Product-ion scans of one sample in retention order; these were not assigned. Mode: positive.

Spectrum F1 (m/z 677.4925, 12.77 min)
303.2318: 1.00
275.2385: 0.47
321.2416: 0.25
304.2324: 0.21
257.2256: 0.13
285.2212: 0.12
322.2484: 0.09
276.2394: 0.08
193.1219: 0.04
305.2331: 0.04

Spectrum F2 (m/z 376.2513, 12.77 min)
302.1823: 1.00
293.1867: 0.85
292.2024: 0.63
209.1315: 0.49
358.2469: 0.39
303.1945: 0.38
325.1773: 0.26
105.0742: 0.24
159.1139: 0.24
201.1548: 0.23

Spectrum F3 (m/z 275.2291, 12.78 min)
159.1168: 1.00
105.0711: 0.17
147.1191: 0.15
81.0691: 0.14
160.1185: 0.14
95.0855: 0.13
119.0856: 0.13
145.0999: 0.12
133.1013: 0.11
93.0701: 0.10

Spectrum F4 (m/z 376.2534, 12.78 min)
302.1872: 1.00
293.1953: 0.73
292.1974: 0.70
209.1282: 0.36
303.1916: 0.23
358.2520: 0.20
218.1268: 0.13
257.2257: 0.12
294.1863: 0.11
147.1182: 0.10

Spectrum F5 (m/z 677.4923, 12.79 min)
303.2310: 1.00
275.2366: 0.54
321.2418: 0.27
304.2331: 0.21
276.2396: 0.15
257.2264: 0.13
285.2204: 0.10
322.2449: 0.06
258.2313: 0.03
221.1531: 0.02

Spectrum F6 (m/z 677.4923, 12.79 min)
303.2315: 1.00
275.2374: 0.56
321.2413: 0.27
304.2357: 0.21
257.2242: 0.13
276.2401: 0.11
285.2213: 0.09
322.2448: 0.06
258.2293: 0.03
305.2391: 0.03

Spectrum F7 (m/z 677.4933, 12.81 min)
303.2318: 1.00
275.2371: 0.61
321.2420: 0.26
304.2358: 0.22
257.2262: 0.13
276.2407: 0.12
285.2210: 0.08
322.2454: 0.06
258.2290: 0.03
247.1698: 0.02

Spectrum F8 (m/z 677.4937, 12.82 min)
303.2317: 1.00
275.2367: 0.60
321.2420: 0.28
304.2354: 0.21
257.2263: 0.12
276.2401: 0.12
285.2214: 0.08
322.2453: 0.07
247.1695: 0.02
258.2314: 0.02

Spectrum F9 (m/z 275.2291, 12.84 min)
159.1166: 1.00
160.1196: 0.13
81.0691: 0.12
95.0859: 0.10
105.0699: 0.09
147.1164: 0.09
133.1001: 0.08
119.0858: 0.08
93.0693: 0.08
173.1322: 0.07

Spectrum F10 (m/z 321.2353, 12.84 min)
159.1166: 1.00
147.1162: 0.90
81.0691: 0.88
275.2366: 0.88
95.0848: 0.85
133.1008: 0.78
105.0693: 0.74
109.1014: 0.63
145.1007: 0.60
69.0697: 0.54

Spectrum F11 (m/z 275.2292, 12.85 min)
159.1167: 1.00
160.1200: 0.12
147.1170: 0.12
133.1008: 0.10
95.0860: 0.10
81.0695: 0.09
105.0691: 0.09
93.0701: 0.08
119.0858: 0.08
173.1319: 0.07

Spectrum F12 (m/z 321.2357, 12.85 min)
159.1168: 1.00
275.2368: 0.92
81.0695: 0.87
147.1167: 0.82
109.1003: 0.75
105.0706: 0.75
133.1014: 0.73
95.0859: 0.70
145.1003: 0.63
303.2313: 0.57

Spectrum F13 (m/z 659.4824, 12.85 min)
303.2319: 1.00
275.2371: 0.68
321.2445: 0.21
304.2372: 0.21
257.2263: 0.15
285.2213: 0.14
276.2405: 0.13
322.2452: 0.05
258.2246: 0.04
305.2397: 0.03

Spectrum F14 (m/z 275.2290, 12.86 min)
159.1166: 1.00
147.1169: 0.11
133.1005: 0.11
81.0689: 0.11
160.1207: 0.11
95.0849: 0.11
105.0701: 0.09
119.0848: 0.08
145.1007: 0.08
173.1316: 0.07

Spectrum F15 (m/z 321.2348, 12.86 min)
147.1163: 1.00
159.1166: 0.99
81.0702: 0.95
275.2371: 0.86
105.0695: 0.73
95.0852: 0.69
109.1021: 0.67
133.1002: 0.64
145.1014: 0.64
85.0640: 0.54

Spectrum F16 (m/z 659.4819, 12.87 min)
303.2312: 1.00
275.2364: 0.73
304.2352: 0.24
321.2420: 0.22
257.2267: 0.20
276.2419: 0.14
285.2201: 0.13
322.2443: 0.05
247.1646: 0.04
286.2244: 0.03

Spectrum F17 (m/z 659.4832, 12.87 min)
303.2310: 1.00
275.2370: 0.57
321.2415: 0.22
304.2335: 0.21
257.2251: 0.18
276.2417: 0.13
285.2227: 0.08
322.2451: 0.05
247.1690: 0.03
258.2350: 0.02

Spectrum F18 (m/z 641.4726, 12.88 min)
303.2321: 1.00
275.2353: 0.84
257.2247: 0.27
304.2306: 0.24
276.2412: 0.22
321.2406: 0.18
285.2226: 0.13
247.1701: 0.07
85.0632: 0.06
193.1216: 0.05

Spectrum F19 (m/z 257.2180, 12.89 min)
145.1026: 1.00
131.0851: 0.60
95.0836: 0.58
159.1152: 0.52
161.1312: 0.51
81.0693: 0.51
105.0702: 0.47
109.1015: 0.44
119.0855: 0.42
133.1022: 0.40

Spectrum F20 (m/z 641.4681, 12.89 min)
303.2336: 1.00
275.2361: 0.76
304.2350: 0.26
257.2268: 0.24
285.2206: 0.22
276.2418: 0.19
321.2421: 0.12
258.2296: 0.08
221.1488: 0.07
193.1159: 0.06

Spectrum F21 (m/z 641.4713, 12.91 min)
303.2314: 1.00
275.2330: 0.61
257.2242: 0.19
321.2442: 0.17
304.2390: 0.16
276.2427: 0.12
149.0565: 0.09
285.2197: 0.09
267.2221: 0.05
258.2328: 0.04

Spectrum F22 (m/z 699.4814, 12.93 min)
361.2357: 1.00
362.2332: 0.14
343.2243: 0.10
362.3076: 0.06
346.2247: 0.04

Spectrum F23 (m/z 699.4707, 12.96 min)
361.2317: 1.00
343.2221: 0.35
362.2333: 0.28
344.2206: 0.06
359.2125: 0.05
303.3580: 0.04

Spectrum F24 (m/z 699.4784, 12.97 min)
361.2339: 1.00
343.2236: 0.22
362.2407: 0.12
361.3898: 0.09
344.2397: 0.06
681.5463: 0.05

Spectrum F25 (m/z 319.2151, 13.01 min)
159.1149: 1.00
275.2361: 0.87
81.0686: 0.78
95.0854: 0.77
147.1176: 0.74
145.1003: 0.66
133.1007: 0.58
105.0690: 0.53
107.0867: 0.47
175.1437: 0.46

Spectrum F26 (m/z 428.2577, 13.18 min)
201.1281: 1.00
297.1760: 0.83
219.1388: 0.71
191.1439: 0.68
95.0492: 0.63
113.0959: 0.55
375.2164: 0.50
315.1969: 0.42
237.1495: 0.42
175.1491: 0.29

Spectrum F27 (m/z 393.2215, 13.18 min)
376.2599: 1.00
201.1280: 0.52
191.1429: 0.50
95.0489: 0.39
219.1359: 0.38
175.1448: 0.36
297.1718: 0.34
377.2645: 0.30
133.1026: 0.26
255.1564: 0.23

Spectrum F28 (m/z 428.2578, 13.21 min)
201.1259: 1.00
191.1426: 0.65
297.1759: 0.63
219.1367: 0.49
95.0494: 0.47
113.0964: 0.42
375.2184: 0.37
315.1935: 0.35
237.1522: 0.24
269.1898: 0.24

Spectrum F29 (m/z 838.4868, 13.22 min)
393.2298: 1.00
411.2366: 0.75
375.2157: 0.49
428.2620: 0.36
376.2204: 0.26
297.1718: 0.22
315.1935: 0.20
394.2334: 0.19
333.2040: 0.19
429.2663: 0.15

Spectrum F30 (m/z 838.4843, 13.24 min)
393.2276: 1.00
411.2366: 0.67
375.2151: 0.60
428.2655: 0.42
394.2332: 0.29
297.1721: 0.24
333.2054: 0.23
412.2342: 0.21
376.2165: 0.16
309.1702: 0.13

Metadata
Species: Eremophila viscida
Mass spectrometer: micrOTOF-Q II
Preparation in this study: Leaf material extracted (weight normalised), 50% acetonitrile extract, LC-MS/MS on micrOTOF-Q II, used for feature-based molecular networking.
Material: leaf extract
Setting: eremean
Phylogenetic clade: h
Study: Plant tribe Myoporeae: 291 species and subspecies
Accession: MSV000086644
